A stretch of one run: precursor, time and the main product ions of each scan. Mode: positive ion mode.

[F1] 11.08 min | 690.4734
117.0962	3
175.1395	3
380.2509	3
389.2568	5
402.2664	3
409.2736	3
431.2847	4
438.2904	4
447.2985	3
489.3283	3
496.3366	3
518.3459	3
667.4583	30
667.7943	35
668.1318	26
668.4639	14
668.7965	3
671.1961	3
671.4516	3
686.4685	2
686.8057	70
687.1434	100
687.4751	75
687.8103	38
687.9785	6
688.1451	14
688.2178	3
688.4822	6

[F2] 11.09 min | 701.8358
81.0353	39
108.0890	40
117.0947	70
157.1254	55
175.1395	38
331.2181	36
375.2345	41
389.2567	53
409.2738	47
431.2849	74
438.2940	42
447.2928	83
460.3038	100
460.8073	43
467.3141	52
489.3268	60
491.3229	51
505.3379	53
518.3513	40
525.8579	36
547.3723	38
549.3606	34
563.3813	68
607.4086	51
621.4208	43
679.4616	50

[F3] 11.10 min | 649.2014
108.0895	91
115.0785	60
117.0944	71
175.1367	100
563.3784	60
621.4267	65
645.4300	52
647.4268	64
647.4702	59

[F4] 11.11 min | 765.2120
115.0802	74
175.1362	69
409.2773	79
447.2871	70
496.3318	79
526.3468	68
679.4668	64
701.8154	100
716.1635	78
716.8231	87

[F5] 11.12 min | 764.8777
108.0906	65
117.0941	70
186.1299	91
333.1871	57
380.2462	96
388.2494	58
417.7682	58
439.2829	65
475.3037	67
526.3466	74
716.1609	100
716.4932	69
716.8275	59
762.5192	65

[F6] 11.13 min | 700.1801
99.0856	22
108.0885	22
117.0945	37
157.1281	22
175.1375	43
233.1806	24
344.2187	23
380.2541	31
389.2557	25
402.2605	24
409.2706	31
433.2833	35
438.2900	30
447.2942	43
467.3134	29
489.3295	36
491.3239	30
518.8458	22
525.3615	25
563.3788	23
621.4202	34
679.4701	39
696.7144	100
696.8056	24
696.9683	83
697.1440	30
697.2150	63
697.4893	32

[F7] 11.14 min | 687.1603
81.0360	45
108.0898	36
115.0783	55
117.0942	76
157.1268	35
175.1360	33
233.1774	31
313.2041	35
351.2240	37
371.2383	45
380.2445	76
389.2534	67
409.2685	64
429.2834	35
438.2936	97
447.2976	91
467.3113	84
467.8092	34
496.3320	73
496.8325	41
505.3355	46
525.3555	54
563.3734	60
621.4202	51
667.4560	73
667.7903	71
679.4595	100
685.4620	98

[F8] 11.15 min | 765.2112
81.0355	60
115.0779	54
133.0900	50
352.2192	72
380.2488	47
409.2679	53
410.2593	78
439.2835	100
446.2907	52
447.2959	50
453.2882	56
467.3078	67
468.3104	58
496.3266	47
497.3233	62
526.3470	64
555.3611	68
584.3920	59
701.4787	57
701.8116	75
702.1502	49
737.4932	57

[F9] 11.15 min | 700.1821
117.0954	17
373.2409	11
380.2476	11
389.2569	19
402.2655	14
409.2669	16
431.2797	12
433.2787	11
438.2900	12
438.7883	11
447.2938	14
460.3045	16
467.3160	17
489.3228	20
491.3234	11
496.3354	17
518.3428	16
563.3815	12
576.3896	12
665.4513	11
679.4611	14
696.4652	24
696.7163	100
696.8034	11
696.9674	71
697.2171	60
697.4687	37
697.7111	14

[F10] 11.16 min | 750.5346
117.0949	45
157.1262	66
375.2388	37
379.2372	36
388.2447	36
389.2543	67
405.2498	46
446.2888	52
447.2952	54
460.3010	45
511.3481	34
563.3732	53
579.3713	36
621.4200	34
679.4642	37
686.8007	54
687.1397	41
687.4708	34
701.4823	72
701.8151	100
702.1523	89
702.4823	36
707.9684	36
730.8457	47
731.1777	59
737.5010	59
746.5201	35
747.5227	34

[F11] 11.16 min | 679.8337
117.0944	54
157.1070	23
157.1259	20
175.1346	29
233.1772	25
331.2127	28
342.2263	25
351.2279	27
371.2438	32
380.2512	60
380.7508	35
389.2550	56
409.2704	93
409.7695	36
438.2915	92
438.7932	41
439.2946	22
447.2964	54
467.3119	100
467.8174	34
496.3336	58
496.8333	37
505.3367	49
525.3546	83
554.3743	33
563.3789	28
621.4188	26
677.4531	24

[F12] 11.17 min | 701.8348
117.0953	78
373.2368	60
402.2621	71
409.2680	88
431.2804	100
438.2923	80
467.3127	65
489.3212	71
547.3646	70
679.4600	75

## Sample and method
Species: Mus musculus
MS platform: impact
Study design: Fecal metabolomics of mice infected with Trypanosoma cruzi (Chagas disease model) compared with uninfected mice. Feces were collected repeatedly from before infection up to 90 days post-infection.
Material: feces
Health: Chagas disease (infected)
Time: day 35 post-infection
Method: LC-MS C18 positive ESI, maXis Impact
Treatment: Trypanosoma cruzi infection (CL+Luc)
Extract: 50% methanol
Infection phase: post
Latitude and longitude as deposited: 32.84 N, 117.26 W
Tags: Chagas, fecal, Trypanosoma cruzi
Repository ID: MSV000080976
